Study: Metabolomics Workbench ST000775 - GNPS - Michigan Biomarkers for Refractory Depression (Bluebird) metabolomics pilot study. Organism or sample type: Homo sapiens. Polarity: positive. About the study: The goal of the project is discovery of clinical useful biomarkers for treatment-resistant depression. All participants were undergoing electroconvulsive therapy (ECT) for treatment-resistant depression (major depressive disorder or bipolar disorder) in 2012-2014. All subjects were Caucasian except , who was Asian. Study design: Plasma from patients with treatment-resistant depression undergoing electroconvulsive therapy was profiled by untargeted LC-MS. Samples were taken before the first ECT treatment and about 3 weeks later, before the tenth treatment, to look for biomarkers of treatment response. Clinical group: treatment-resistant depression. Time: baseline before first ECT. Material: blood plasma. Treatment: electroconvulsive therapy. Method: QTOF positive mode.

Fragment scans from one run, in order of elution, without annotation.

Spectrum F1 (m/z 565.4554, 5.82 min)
strong (>30%): 195.0358 371.0546 429.3756 489.3910 565.4528
medium (5-30%): 59.0624 268.9510 311.0020 329.0119 353.0507 550.4263
weak (<5%): 116.9669 295.0063 328.9942

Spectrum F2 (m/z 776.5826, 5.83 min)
strong (>30%): 718.5378
medium (5-30%): 184.0733 593.4556 704.5765 717.4515
weak (<5%): 503.1102 617.1665 617.1951

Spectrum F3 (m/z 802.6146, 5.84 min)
strong (>30%): 219.1753 220.1785
medium (5-30%): 619.4700 743.4624 785.5281
weak (<5%): 729.4671

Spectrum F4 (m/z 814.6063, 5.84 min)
strong (>30%): 756.5526
medium (5-30%): 184.0736 814.6023

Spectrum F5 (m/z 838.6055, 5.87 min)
strong (>30%): 780.5507
medium (5-30%): 184.0736 838.6041

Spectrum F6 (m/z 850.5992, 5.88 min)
strong (>30%): 792.5497
medium (5-30%): 184.0731 850.6011

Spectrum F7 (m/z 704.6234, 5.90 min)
strong (>30%): 184.0734 185.0760
medium (5-30%): 125.0005 184.9632 686.5653 702.3181
weak (<5%): 86.0979

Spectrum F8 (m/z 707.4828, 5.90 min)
strong (>30%): 184.0733 185.0779 186.0779
medium (5-30%): 187.0809 188.0876 704.5781
weak (<5%): 124.9983 127.0058 704.6182

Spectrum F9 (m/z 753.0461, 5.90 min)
strong (>30%): 184.0740 703.5772 725.5533
medium (5-30%): 524.3224 542.4905 619.4733 666.4583 666.4890 667.4996 703.5515 743.4627 753.0363
weak (<5%): 685.5417 726.5446 726.5903

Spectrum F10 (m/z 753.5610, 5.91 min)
strong (>30%): 184.0735 667.4966 703.5684 704.5833 725.5552 726.5560 753.5505
medium (5-30%): 185.0805 542.4839 542.5030 543.4917 619.4467 619.4832 620.4836 666.4606 666.4846 703.5947 704.5551 743.4962 744.4671 744.5110
weak (<5%): 686.5528

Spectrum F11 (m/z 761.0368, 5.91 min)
strong (>30%): 703.5759
medium (5-30%): 184.0728 761.0409

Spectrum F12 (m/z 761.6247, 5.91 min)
strong (>30%): 703.5742
medium (5-30%): 184.0738 761.6258

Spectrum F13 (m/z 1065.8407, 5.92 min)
strong (>30%): 703.5739 725.5551
medium (5-30%): 184.0734 542.4884 666.4821 780.5483 1065.8367

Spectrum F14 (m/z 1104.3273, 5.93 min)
strong (>30%): 703.5727 725.5603 1104.3301
medium (5-30%): 184.0720 666.4772 666.5079 704.5919 726.5547 780.5496 802.5234
weak (<5%): 542.4850 667.4628 780.5767

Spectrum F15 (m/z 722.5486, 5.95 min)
strong (>30%): 722.5440
medium (5-30%): 502.4962 520.5070 693.0076
weak (<5%): 184.0738 264.2686 280.2642 462.8029 503.4995 521.5139 638.4246 652.4433 656.4329 682.4453 693.5100 720.2222 720.2502

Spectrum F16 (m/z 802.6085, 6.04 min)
strong (>30%): 744.5518
medium (5-30%): 184.0735 219.1739 619.4666 743.4622

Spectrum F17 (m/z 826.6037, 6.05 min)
strong (>30%): 768.5502
medium (5-30%): 184.0735 627.5288
weak (<5%): 643.4622

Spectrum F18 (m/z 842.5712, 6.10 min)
strong (>30%): 784.5730
medium (5-30%): 184.0736 783.5726

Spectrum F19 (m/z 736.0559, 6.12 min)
strong (>30%): 184.0734 185.0768 186.0791
medium (5-30%): 187.0806 732.5507 736.0513
weak (<5%): 618.1420 733.2004

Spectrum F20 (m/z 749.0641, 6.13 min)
strong (>30%): 749.0711
medium (5-30%): 184.0730 308.2990 629.0108 719.5259
weak (<5%): 631.1877 645.0452

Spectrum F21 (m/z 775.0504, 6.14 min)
strong (>30%): 775.0521
medium (5-30%): 184.0729 478.3237 550.3340 616.1757 646.9194 684.4647 717.5868
weak (<5%): 195.0337 522.5271 603.5446 613.1153 616.1627 616.2067 623.4730 623.4991 623.5213 712.2852 715.2809 715.5073 717.5673 745.4932

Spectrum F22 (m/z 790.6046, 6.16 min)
strong (>30%): 732.5529
medium (5-30%): 184.0737 369.3499 790.5981

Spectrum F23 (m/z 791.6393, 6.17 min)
strong (>30%): 733.5560
medium (5-30%): 184.0736 369.3521 732.5527
weak (<5%): 370.3535

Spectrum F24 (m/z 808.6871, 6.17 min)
strong (>30%): 184.0736 185.0763
medium (5-30%): 125.0006 186.0779 805.9832
weak (<5%): 86.0982

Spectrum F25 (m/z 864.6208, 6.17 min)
strong (>30%): 806.5653
medium (5-30%): 184.0741 864.6188

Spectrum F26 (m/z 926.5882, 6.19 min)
strong (>30%): 732.5520
medium (5-30%): 184.0731 926.5767

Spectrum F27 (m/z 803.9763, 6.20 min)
strong (>30%): 184.0731 782.5636 783.5679 784.5738
medium (5-30%): 185.0769 621.4865
weak (<5%): 745.4750

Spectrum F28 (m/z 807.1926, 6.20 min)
strong (>30%): 184.0739
medium (5-30%): 125.0007 185.0764 804.9835
weak (<5%): 86.0981 184.9635

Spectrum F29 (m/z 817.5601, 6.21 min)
strong (>30%): 184.0740 759.5722 806.5679
medium (5-30%): 645.4835 758.5708 769.4753 807.5702 808.5741 809.5862
weak (<5%): 185.0766 810.5852

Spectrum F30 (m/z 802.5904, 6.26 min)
strong (>30%): 184.0724 782.5659
medium (5-30%): 219.1746 478.3276 479.3309 496.3384 526.3272 527.3306
weak (<5%): 674.4276

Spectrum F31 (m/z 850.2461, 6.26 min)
strong (>30%): 355.0718 371.0985 850.2535
medium (5-30%): 223.0682 267.0004 281.0510 297.0830 341.0162 429.0864 445.1206 519.1346 792.5692 815.1922
weak (<5%): 184.0719 221.0845 341.0402 415.0395 429.1150 445.1386 503.0992 577.1559 815.2208

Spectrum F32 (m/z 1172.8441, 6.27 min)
strong (>30%): 782.5603 804.5463
medium (5-30%): 184.0731 745.4725 758.5660 759.5753 780.5522 781.5510 783.5718 805.5546 806.5639 1172.8420

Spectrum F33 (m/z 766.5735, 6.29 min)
strong (>30%): 184.0734 625.5085 758.5671 766.5672
weak (<5%): 581.5419 623.5028 624.5049

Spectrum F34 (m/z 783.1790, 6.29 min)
strong (>30%): 184.0739
medium (5-30%): 125.0005 185.0763 781.0606
weak (<5%): 86.0979 184.9628

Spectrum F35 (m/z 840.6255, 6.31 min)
strong (>30%): 782.5663
medium (5-30%): 184.0734 840.6187

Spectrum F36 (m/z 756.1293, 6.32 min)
strong (>30%): 184.0743
weak (<5%): 124.9988 185.0750 185.0858 754.1816

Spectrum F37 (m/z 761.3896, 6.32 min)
strong (>30%): 184.0742 185.0773 186.0785
medium (5-30%): 759.1332
weak (<5%): 125.0001 187.0808

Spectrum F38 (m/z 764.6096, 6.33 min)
strong (>30%): 623.5020
medium (5-30%): 579.5341

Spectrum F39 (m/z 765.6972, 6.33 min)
strong (>30%): 624.5059
medium (5-30%): 580.5371 623.5031
weak (<5%): 579.5290

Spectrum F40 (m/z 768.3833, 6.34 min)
strong (>30%): 579.5339 759.5713
medium (5-30%): 184.0737 751.5432 758.5691 760.5753
weak (<5%): 761.5759

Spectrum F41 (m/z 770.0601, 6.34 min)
strong (>30%): 580.5372 581.5380 758.5638 759.5706
medium (5-30%): 184.0731 579.5344 597.4848 721.4775 722.4825 770.0608
weak (<5%): 598.4877 752.5504 760.5797

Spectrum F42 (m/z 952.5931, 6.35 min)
strong (>30%): 758.5671
medium (5-30%): 184.0732 952.5958

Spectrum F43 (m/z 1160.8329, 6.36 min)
strong (>30%): 758.5706 759.5728 780.5493 781.5538 782.5693 804.5547 1160.8436
medium (5-30%): 184.0728 597.4847 598.4837 721.4724 783.5751 805.5541
weak (<5%): 722.5046 760.5750 806.5836

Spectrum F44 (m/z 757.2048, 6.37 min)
strong (>30%): 184.0740
medium (5-30%): 185.0767 755.5496

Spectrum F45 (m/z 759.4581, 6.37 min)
strong (>30%): 184.0737 185.0761
medium (5-30%): 125.0007 184.9635 757.1384
weak (<5%): 86.0982 184.8509 496.3384 497.3421 576.5038

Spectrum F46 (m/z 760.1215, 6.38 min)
strong (>30%): 184.0741 185.0769
medium (5-30%): 125.0007 186.0784
weak (<5%): 757.1367 758.1356

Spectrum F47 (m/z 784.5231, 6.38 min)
strong (>30%): 184.0742
medium (5-30%): 125.0009 184.9636 185.0762 522.3557 782.0692
weak (<5%): 86.0983 186.0783

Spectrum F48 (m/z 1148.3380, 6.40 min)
strong (>30%): 758.5653 780.5482 1148.3228
medium (5-30%): 184.0750 746.5686 759.5688 760.5860 781.5433
weak (<5%): 597.4894 747.5514 760.6202 784.5768 954.6115

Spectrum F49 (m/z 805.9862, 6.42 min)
strong (>30%): 184.0742 784.5833 785.5909
medium (5-30%): 623.5031 747.4816 747.5693 786.5921
weak (<5%): 185.0792 601.5187

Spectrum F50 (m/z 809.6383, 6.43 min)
strong (>30%): 184.0744 185.0772
medium (5-30%): 125.0011 806.9941

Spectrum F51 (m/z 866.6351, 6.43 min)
strong (>30%): 808.5829
medium (5-30%): 184.0744 866.6362

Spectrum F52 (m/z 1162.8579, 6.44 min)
strong (>30%): 758.5650 759.5718 784.5804
medium (5-30%): 184.0738 760.5748 780.5565 782.5637 783.5691 785.5895 786.5892 808.5780 809.5835 1162.8468
weak (<5%): 746.5753 747.5605

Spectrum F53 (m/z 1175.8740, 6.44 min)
strong (>30%): 758.5680 784.5818 785.5902 808.5857
medium (5-30%): 184.0740 759.5757 782.5716 783.5682 786.5943 806.5713 807.5735 809.5853
weak (<5%): 746.5649 747.5738 782.5419

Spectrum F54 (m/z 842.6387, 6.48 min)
strong (>30%): 784.5811
medium (5-30%): 184.0736 842.6326

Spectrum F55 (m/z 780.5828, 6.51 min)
strong (>30%): 184.0736 758.5662 759.5701
medium (5-30%): 597.4830 639.5282 721.4760
weak (<5%): 185.0769 575.5074 625.5190 760.5808 778.0497

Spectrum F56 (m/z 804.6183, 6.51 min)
strong (>30%): 184.0734 746.5659 784.5813
medium (5-30%): 478.3276 528.3457 529.3476 621.4819 745.4655 785.5895
weak (<5%): 479.3294 676.4405 782.5612 783.5725

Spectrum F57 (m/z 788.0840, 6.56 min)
strong (>30%): 184.0731 185.0762
medium (5-30%): 186.0778 729.4821 772.5855 773.5876 774.5886 784.5833 785.5891
weak (<5%): 125.0001 187.0804

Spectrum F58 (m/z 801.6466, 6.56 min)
strong (>30%): 184.0734 801.6403
medium (5-30%): 219.1738 743.5798 772.5912 784.5875 796.5803
weak (<5%): 186.0764 463.3267 647.5130 660.5859 747.5045 759.4968 772.5555 783.6378 785.5844 794.5297 794.5698 794.6033 795.5731 797.5715 797.6102

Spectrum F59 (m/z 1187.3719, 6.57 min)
strong (>30%): 784.5807 806.5650 1187.3553
medium (5-30%): 184.0721 758.5689 766.5752 772.5850 782.5681 785.5817 807.5750 808.5867
weak (<5%): 773.5883 786.5841 797.5946 809.5920

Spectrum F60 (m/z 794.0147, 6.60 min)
strong (>30%): 184.0734 735.5704 784.5841 785.5848
medium (5-30%): 185.0761 652.5396 786.5905
weak (<5%): 125.0000 736.5710

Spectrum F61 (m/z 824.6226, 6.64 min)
strong (>30%): 766.5728
medium (5-30%): 184.0736

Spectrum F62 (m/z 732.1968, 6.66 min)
strong (>30%): 184.0741
medium (5-30%): 185.0767
weak (<5%): 714.5969

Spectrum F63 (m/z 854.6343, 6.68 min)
strong (>30%): 796.5836 854.6323
medium (5-30%): 184.0730
weak (<5%): 810.5879
